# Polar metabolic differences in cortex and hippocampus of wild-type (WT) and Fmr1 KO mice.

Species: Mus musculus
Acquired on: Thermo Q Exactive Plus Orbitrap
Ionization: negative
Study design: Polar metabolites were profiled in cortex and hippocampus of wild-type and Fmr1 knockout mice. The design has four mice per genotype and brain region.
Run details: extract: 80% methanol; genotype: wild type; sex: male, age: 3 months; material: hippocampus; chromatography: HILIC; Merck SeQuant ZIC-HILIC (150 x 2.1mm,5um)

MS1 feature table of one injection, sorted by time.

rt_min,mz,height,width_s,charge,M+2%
10.31,565.119,6.3e4,33,-,-
10.33,151.037,3.1e5,20,-,-
10.33,535.586,1.3e5,19,2,-
10.33,80.964,9.4e4,30,-,-
10.33,667.145,6.3e4,20,-,-
10.33,630.278,6.1e4,27,-,-
10.33,112.039,5.9e4,33,-,-
10.33,616.263,5.9e4,32,-,-
10.33,688.123,3.6e4,15,-,-
10.33,500.083,3.6e4,12,-,-
10.33,489.040,3.5e4,17,-,-
10.33,285.094,3.5e4,11,-,-
10.33,156.029,3.3e4,17,-,-
10.34,425.081,1.8e5,19,-,-
10.36,241.059,3.5e5,20,-,-
10.36,121.028,2.8e5,7,1,-
10.36,491.081,2.2e5,20,1,-
10.36,157.051,7.4e4,9,-,-
10.36,356.387,7.0e4,19,-,-
10.36,130.533,3.5e4,9,-,-
10.36,137.060,3.1e4,10,-,-
10.38,535.085,3.0e5,23,1,-
10.38,325.065,1.8e5,19,-,-
10.38,87.044,1.2e5,332,-,-
10.38,121.518,5.6e4,9,-,-
10.38,156.066,5.5e4,19,-,-
10.38,220.178,3.6e4,13,-,-
10.38,548.044,9.8e4,16,-,-
10.38,569.238,8.5e4,27,-,-
10.38,459.066,6.5e4,20,-,-
10.38,623.083,4.2e4,19,-,-
10.40,96.008,2.7e5,6,-,-
10.40,402.011,1.0e5,20,-,-
10.40,513.022,9.6e4,16,-,-
10.40,244.046,6.4e4,19,-,-
10.40,173.117,4.3e4,76,-,-
10.40,164.115,3.7e4,29,-,-
10.40,74.989,3.3e4,12,-,-
10.40,629.156,3.2e4,10,-,-
10.40,117.054,3.2e4,22,-,-
10.41,423.042,8.3e4,19,-,-
10.43,125.023,3.1e5,43,-,-
10.43,744.085,9.1e4,26,-,-
10.43,83.024,7.6e4,12,-,-
10.43,105.018,5.7e4,30,-,-
10.43,86.023,3.2e4,13,-,-
10.43,446.019,4.1e4,17,-,-
10.43,371.982,4.0e4,17,-,-
10.45,371.538,1.0e5,22,-,-
10.45,148.051,6.8e4,12,-,-
10.45,136.050,5.4e4,9,-,-
10.45,394.924,4.8e4,16,-,-
10.45,108.037,4.6e4,16,-,-
10.45,134.035,4.2e4,6,-,-
10.45,206.967,3.9e4,19,-,-
10.46,545.103,2.5e5,13,1,-
10.46,318.094,3.8e4,30,-,-
10.48,129.091,3.0e5,13,-,-
10.48,189.131,4.2e4,80,-,-
10.48,199.133,3.8e4,23,-,-
10.48,125.096,3.1e4,13,-,-
10.48,276.092,3.9e4,12,-,-
10.48,288.959,3.5e4,33,-,-
10.50,130.050,1.4e5,6,-,-
10.50,132.867,9.2e4,9,-,-
10.50,134.864,4.4e4,10,-,-
10.50,346.056,1.9e5,3,1,-
10.50,428.098,4.0e4,4,-,-
10.52,445.015,3.2e5,26,-,-
10.52,261.007,1.3e5,23,1,-
10.52,476.959,4.1e4,15,-,-
10.53,378.981,8.2e4,23,1,-
10.53,243.062,7.4e4,17,-,-
10.53,304.944,3.8e4,14,-,-
10.55,665.069,2.0e5,23,-,-
10.55,475.061,1.1e5,15,1,-
10.55,332.031,9.5e4,22,-,-
10.55,272.061,6.4e4,13,-,-
10.55,340.940,5.8e4,16,-,-
10.55,549.097,4.8e4,10,1,-
10.55,402.080,4.1e4,16,-,-
10.57,501.042,6.6e4,13,1,-
10.60,112.050,1.7e5,79,-,-
10.60,414.977,5.1e4,13,-,-
10.60,666.072,4.1e4,22,-,-
10.60,366.936,3.8e4,19,-,-
10.60,103.039,3.8e4,38,-,-
10.60,281.004,8.6e4,22,-,-
10.60,318.989,6.6e4,19,-,-
10.62,121.028,3.1e5,33,-,-
10.62,457.050,8.9e4,11,1,-
10.62,398.955,6.9e4,19,-,-
10.63,304.079,9.5e4,15,-,-
10.65,519.052,2.2e5,22,1,-
10.65,352.968,9.7e4,20,-,-
10.65,252.924,4.8e4,30,-,-
10.65,190.035,4.7e4,15,-,-
10.65,566.106,4.5e4,16,-,-
10.65,312.891,4.4e4,20,-,-
10.65,613.034,3.4e4,16,-,-
10.65,273.038,6.6e4,19,-,-
10.65,374.986,5.7e4,17,-,-
10.67,338.066,7.2e4,13,1,-
10.67,149.008,5.1e4,20,-,-
10.67,341.109,3.5e4,22,-,-
10.67,337.000,2.0e5,16,-,-
10.69,129.091,3.4e5,20,-,-
10.69,175.998,1.3e5,17,-,-
10.69,209.030,1.2e5,25,-,-
10.69,254.991,8.0e4,32,-,-
10.69,567.067,6.1e4,17,1,-
10.69,121.051,5.9e4,7,-,-
10.69,163.061,5.6e4,13,-,-
10.69,168.980,5.4e4,6,-,-
10.69,105.044,4.0e4,15,-,-
10.70,313.004,5.4e4,22,-,-
10.72,165.040,2.1e5,28,-,-
10.72,91.029,1.0e5,6,-,-
10.72,122.035,8.0e4,7,-,-
10.72,148.051,7.7e4,12,-,-
10.72,136.050,6.6e4,10,-,-
10.72,92.024,6.1e4,7,-,-
10.72,134.035,5.9e4,7,-,-
10.72,150.066,5.7e4,7,-,-
10.72,110.035,5.2e4,7,-,-
10.72,81.044,5.0e4,13,-,-
10.72,157.051,5.0e4,10,-,-
10.72,124.050,4.6e4,6,-,-
10.72,130.040,4.0e4,7,-,-
10.72,100.984,3.9e4,45,-,-
10.72,100.039,3.2e4,16,-,-
10.72,871.175,3.1e4,13,-,-
10.72,95.024,3.1e4,7,-,-
10.72,427.005,1.6e5,16,-,-
10.74,148.963,2.1e5,10,-,-
10.74,505.062,8.2e4,15,1,-
10.74,668.066,7.9e4,20,-,-
10.74,709.121,4.2e4,23,-,-
10.74,99.044,3.6e4,16,-,-
10.74,246.062,3.4e4,16,-,-
10.74,137.060,3.3e4,20,-,-
10.74,74.989,3.1e4,20,-,-
10.75,272.089,9.2e4,22,-,-
10.75,611.093,4.0e4,22,-,-
10.77,187.024,7.1e4,29,-,-
10.77,649.100,4.9e4,19,1,-
10.77,218.012,3.9e4,15,-,-
10.77,322.930,2.6e5,17,-,-
10.77,614.144,1.4e5,18,1,-
10.77,306.067,8.5e4,22,-,-
10.77,474.059,6.0e4,17,-,-
10.79,304.061,5.5e4,20,-,-
10.79,143.034,5.4e4,23,-,-
10.80,633.128,3.1e5,20,-,-
10.80,669.060,1.0e5,23,-,-
10.80,655.110,4.8e4,22,-,-
10.80,293.534,4.4e4,16,-,-
10.80,338.005,4.3e4,29,-,-
10.82,334.957,2.2e5,13,1,-
10.82,148.963,2.1e5,7,-,-
10.82,667.065,2.0e5,22,-,-
10.82,156.935,1.8e5,19,-,-
10.82,234.913,1.3e5,25,-,-
10.82,80.964,7.8e4,28,-,-
10.82,78.955,3.3e4,16,-,-
10.82,245.951,3.2e4,3,-,-
10.82,400.907,5.4e4,16,-,-
10.82,635.124,3.1e4,17,1,-
10.84,96.959,2.6e5,7,-,-
10.84,168.980,1.1e5,13,-,-
10.84,634.132,7.7e4,20,-,-
10.84,687.107,7.7e4,20,-,-
10.84,308.978,7.3e4,17,-,-
10.84,589.079,6.2e4,17,-,-
10.84,211.001,3.4e4,22,-,-
10.84,329.028,5.5e4,14,-,-
10.86,130.050,1.3e5,6,-,-
10.86,114.018,5.4e4,7,-,-
10.86,333.029,3.8e4,22,-,-
10.86,134.864,3.6e4,9,-,-
10.86,99.007,3.4e4,26,-,-
10.87,346.056,1.6e5,3,1,-
10.87,259.013,8.8e4,16,-,-
10.89,588.075,3.4e5,19,-,-
10.89,113.034,5.5e4,35,-,-
10.89,191.009,5.1e4,9,-,-
10.89,206.030,4.9e4,15,-,-
10.89,112.039,4.0e4,45,-,-
10.89,199.097,3.6e4,58,-,-
10.89,248.060,3.1e4,21,-,-
10.91,324.919,5.9e4,26,-,-
10.91,264.943,4.3e4,9,-,-
10.94,247.057,3.2e5,21,-,-
10.94,122.035,8.8e4,6,-,-
10.94,163.062,6.7e4,7,-,-
10.94,302.065,5.3e4,16,-,-
10.94,81.044,4.0e4,9,-,-
10.94,137.034,3.7e4,10,-,-
10.96,121.039,2.3e5,183,-,-
10.96,229.046,2.3e5,26,1,-
